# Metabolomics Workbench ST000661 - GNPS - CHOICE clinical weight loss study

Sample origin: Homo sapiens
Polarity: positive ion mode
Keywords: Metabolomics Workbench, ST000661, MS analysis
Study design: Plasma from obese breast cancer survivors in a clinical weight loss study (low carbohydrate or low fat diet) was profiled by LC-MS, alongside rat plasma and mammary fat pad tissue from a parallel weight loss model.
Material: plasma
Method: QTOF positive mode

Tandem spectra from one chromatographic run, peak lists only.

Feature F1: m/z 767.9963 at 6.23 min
ms2 <- data.frame(mz_array = c(86.0969, 125.0054, 184.0741, 185.0739, 624.5034, 624.5360, 625.5145, 626.5116, 758.5262, 758.5670, 759.5719, 760.5801),
  intensity_array = c(2, 1, 47, 6, 5, 1, 9, 40, 2, 100, 94, 18))

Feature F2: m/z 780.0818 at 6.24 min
ms2 <- data.frame(mz_array = c(184.0746, 184.0897, 480.3333, 502.3334, 502.3587, 597.4882, 651.4277, 721.4854, 758.5530, 758.5852, 759.5699, 760.5843),
  intensity_array = c(65, 16, 10, 16, 5, 44, 24, 13, 7, 81, 100, 39))

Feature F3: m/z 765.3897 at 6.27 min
ms2 <- data.frame(mz_array = c(623.5020, 624.5062),
  intensity_array = c(20, 100))

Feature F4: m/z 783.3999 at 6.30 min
ms2 <- data.frame(mz_array = c(124.9998, 184.0736, 185.0757, 758.5688, 780.5551, 781.0944, 781.5621),
  intensity_array = c(4, 100, 12, 2, 2, 3, 3))

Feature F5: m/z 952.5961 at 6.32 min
ms2 <- data.frame(mz_array = c(184.0737, 758.5712, 952.6050),
  intensity_array = c(10, 100, 17))

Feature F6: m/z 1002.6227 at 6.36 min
ms2 <- data.frame(mz_array = c(184.0729, 806.0063, 808.5877, 1002.6130),
  intensity_array = c(10, 1, 100, 22))

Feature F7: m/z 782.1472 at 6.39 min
ms2 <- data.frame(mz_array = c(184.0733, 184.0822, 597.5002, 722.4875, 780.0866),
  intensity_array = c(100, 15, 27, 7, 61))

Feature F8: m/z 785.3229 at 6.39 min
ms2 <- data.frame(mz_array = c(86.0986, 125.0003, 184.0742, 185.0766, 782.1046, 783.0981),
  intensity_array = c(2, 5, 100, 6, 1, 2))

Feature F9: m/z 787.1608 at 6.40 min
ms2 <- data.frame(mz_array = c(86.0976, 125.0011, 184.0738, 185.0768, 186.0783, 784.0949, 785.5878),
  intensity_array = c(2, 5, 100, 30, 13, 3, 5))

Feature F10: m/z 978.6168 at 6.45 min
ms2 <- data.frame(mz_array = c(184.0731, 784.5842, 978.6127),
  intensity_array = c(10, 100, 17))

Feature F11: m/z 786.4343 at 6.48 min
ms2 <- data.frame(mz_array = c(125.0005, 184.0739, 185.0766, 186.0786, 784.1014),
  intensity_array = c(3, 100, 26, 10, 5))

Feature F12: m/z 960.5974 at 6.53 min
ms2 <- data.frame(mz_array = c(184.0731, 625.5150, 764.1292, 764.1531, 766.5757, 768.5712, 960.6051),
  intensity_array = c(16, 2, 1, 3, 100, 2, 32))

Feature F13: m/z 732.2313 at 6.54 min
ms2 <- data.frame(mz_array = c(86.0985, 98.9863, 124.9997, 184.0734, 185.0766, 189.2294, 713.5974, 729.3008, 730.2986),
  intensity_array = c(2, 1, 6, 100, 5, 1, 5, 3, 2))

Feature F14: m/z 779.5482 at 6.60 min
ms2 <- data.frame(mz_array = c(86.0981, 124.9997, 166.0612, 184.0732, 184.8552, 187.1276, 419.2513, 445.2697, 478.2640, 478.3281, 478.3542, 491.3109, 496.3393, 504.3465, 523.3212, 577.5164, 596.5389, 637.5229, 638.4340, 638.5245, 638.5536, 651.4468, 666.2814, 720.5223, 739.4478, 760.5841, 772.5208, 777.0693),
  intensity_array = c(3, 26, 12, 98, 6, 4, 4, 3, 5, 63, 5, 8, 9, 81, 7, 29, 31, 8, 10, 40, 3, 23, 6, 26, 6, 100, 7, 8))

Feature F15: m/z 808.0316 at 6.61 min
ms2 <- data.frame(mz_array = c(125.0012, 184.0734, 184.9515, 185.0730, 185.0786),
  intensity_array = c(2, 100, 1, 3, 9))

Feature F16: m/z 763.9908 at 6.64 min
ms2 <- data.frame(mz_array = c(86.0984, 125.0003, 184.0741, 185.0772, 186.0787, 187.0807, 761.1752),
  intensity_array = c(2, 5, 100, 40, 29, 4, 4))

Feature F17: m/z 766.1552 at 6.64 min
ms2 <- data.frame(mz_array = c(184.0748, 184.0956, 185.0775, 185.0939, 186.0776, 187.0768, 579.5312, 580.5375, 580.5596, 625.5285),
  intensity_array = c(100, 20, 68, 10, 74, 16, 89, 82, 55, 85))

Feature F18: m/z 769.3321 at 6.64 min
ms2 <- data.frame(mz_array = c(125.0009, 184.0735, 185.0789, 628.5427, 760.5877, 761.5816),
  intensity_array = c(2, 39, 2, 1, 100, 2))

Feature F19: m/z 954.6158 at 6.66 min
ms2 <- data.frame(mz_array = c(184.0740, 758.1626, 760.5861, 954.6154),
  intensity_array = c(15, 1, 100, 17))

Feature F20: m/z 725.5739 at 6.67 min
ms2 <- data.frame(mz_array = c(119.0867, 129.0548, 131.0860, 133.1007, 203.1790, 204.1819, 266.2855, 267.2866, 269.2255, 270.2295, 279.2683, 280.2736, 330.2780, 361.2745, 362.2769, 364.2610, 365.2647, 438.2961, 439.3015, 484.2790, 485.2847, 583.5078, 584.5117, 707.5236, 723.2372),
  intensity_array = c(3, 2, 2, 2, 5, 3, 6, 4, 3, 4, 4, 4, 2, 78, 100, 50, 42, 4, 3, 4, 9, 4, 43, 8, 4))

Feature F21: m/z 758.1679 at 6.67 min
ms2 <- data.frame(mz_array = c(86.0993, 125.0009, 184.0729, 739.6240, 755.2311),
  intensity_array = c(2, 4, 100, 2, 2))

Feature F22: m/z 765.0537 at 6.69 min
ms2 <- data.frame(mz_array = c(86.0990, 124.9998, 184.0731, 185.0756, 186.0783, 186.0963, 187.0782, 253.2565, 327.2903, 340.2981, 579.5343, 580.5482, 623.5004),
  intensity_array = c(3, 4, 74, 40, 30, 4, 8, 3, 3, 3, 100, 6, 2))

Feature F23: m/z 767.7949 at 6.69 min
ms2 <- data.frame(mz_array = c(124.9987, 184.0727, 185.0775, 339.2889, 527.3344, 578.5200, 580.5346, 581.5330, 582.5474, 584.5311, 625.5140, 626.5228, 627.2017, 708.5061, 708.5345, 757.6324),
  intensity_array = c(5, 100, 15, 3, 5, 5, 9, 5, 19, 11, 6, 71, 4, 10, 6, 3))

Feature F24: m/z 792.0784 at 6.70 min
ms2 <- data.frame(mz_array = c(184.0724, 478.3192, 773.6271, 792.0682),
  intensity_array = c(100, 58, 24, 49))

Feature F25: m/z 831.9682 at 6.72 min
ms2 <- data.frame(mz_array = c(86.1021, 124.9993, 125.0049, 184.0737, 185.0760, 186.0775, 186.0943, 463.3287, 578.5242, 600.5027, 772.5844, 773.5865, 783.5800, 786.6116, 810.6155, 811.6089, 829.1192),
  intensity_array = c(4, 2, 1, 100, 18, 5, 2, 3, 3, 4, 5, 15, 3, 3, 7, 10, 3))

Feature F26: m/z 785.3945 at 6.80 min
ms2 <- data.frame(mz_array = c(86.0975, 125.0019, 166.0620, 184.0745, 185.0774),
  intensity_array = c(2, 4, 3, 100, 15))

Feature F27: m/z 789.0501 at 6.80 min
ms2 <- data.frame(mz_array = c(86.0986, 125.0009, 184.0745, 185.0775, 186.0787, 786.1072),
  intensity_array = c(2, 5, 100, 29, 12, 4))

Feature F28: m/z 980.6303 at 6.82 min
ms2 <- data.frame(mz_array = c(184.0741, 786.6031, 980.6320),
  intensity_array = c(13, 100, 19))

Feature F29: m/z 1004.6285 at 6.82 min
ms2 <- data.frame(mz_array = c(184.0728, 786.6136, 810.6003, 810.6801, 1004.6298),
  intensity_array = c(16, 2, 100, 3, 25))

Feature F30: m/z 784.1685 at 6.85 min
ms2 <- data.frame(mz_array = c(86.0972, 125.0001, 184.0730, 185.0800, 419.2511, 765.6526),
  intensity_array = c(1, 6, 100, 8, 1, 2))
